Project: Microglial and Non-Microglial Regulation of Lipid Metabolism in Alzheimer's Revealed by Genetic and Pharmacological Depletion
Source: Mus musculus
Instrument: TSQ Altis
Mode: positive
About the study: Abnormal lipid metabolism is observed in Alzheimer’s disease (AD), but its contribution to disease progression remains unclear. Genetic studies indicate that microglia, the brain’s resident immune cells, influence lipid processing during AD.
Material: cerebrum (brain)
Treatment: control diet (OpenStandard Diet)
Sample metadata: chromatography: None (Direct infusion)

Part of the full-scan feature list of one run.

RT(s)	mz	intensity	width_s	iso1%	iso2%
326	911.8	6.6e5	3	-	-
326	611.4	5.5e5	16	-	-
326	610.6	3.1e5	6	-	-
326	685.7	2.3e5	10	-	-
326	675.9	2.3e5	7	-	-
327	707.4	8.0e5	5	-	-
327	961.6	3.2e5	16	-	-
327	667.0	2.1e5	10	-	-
327	959.2	2.0e5	14	-	-
327	960.1	2.0e5	12	-	-
328	623.4	3.7e5	34	-	-
328	949.3	3.4e5	3	-	-
328	717.9	3.0e5	4	-	-
328	869.4	2.3e5	22	-	-
328	827.2	2.2e5	8	-	-
328	879.5	2.2e5	34	-	-
328	952.6	2.2e5	15	-	-
328	707.7	2.1e5	6	-	-
328	924.9	2.1e5	11	-	-
329	778.1	4.2e5	10	-	-
329	918.3	4.0e5	8	-	-
329	939.4	2.0e5	29	-	-
329	977.7	2.0e5	14	-	-
329	950.6	3.6e5	4	-	-
329	940.3	2.4e5	19	91	-
329	998.6	2.0e5	7	-	-
329	975.4	2.0e5	10	-	-
330	628.5	4.7e5	10	-	-
330	673.8	3.6e5	13	-	-
330	993.7	2.1e5	22	-	-
331	890.6	3.6e5	8	-	-
331	997.8	2.7e5	26	94	-
331	926.8	2.2e5	17	-	-
331	991.4	2.1e5	17	-	-
331	854.1	2.1e5	10	-	-
332	935.8	2.4e5	18	-	-
332	911.4	2.3e5	5	-	-
332	852.9	1.9e5	6	-	-
333	873.7	5.5e5	4	55	-
333	872.7	4.9e5	7	-	-
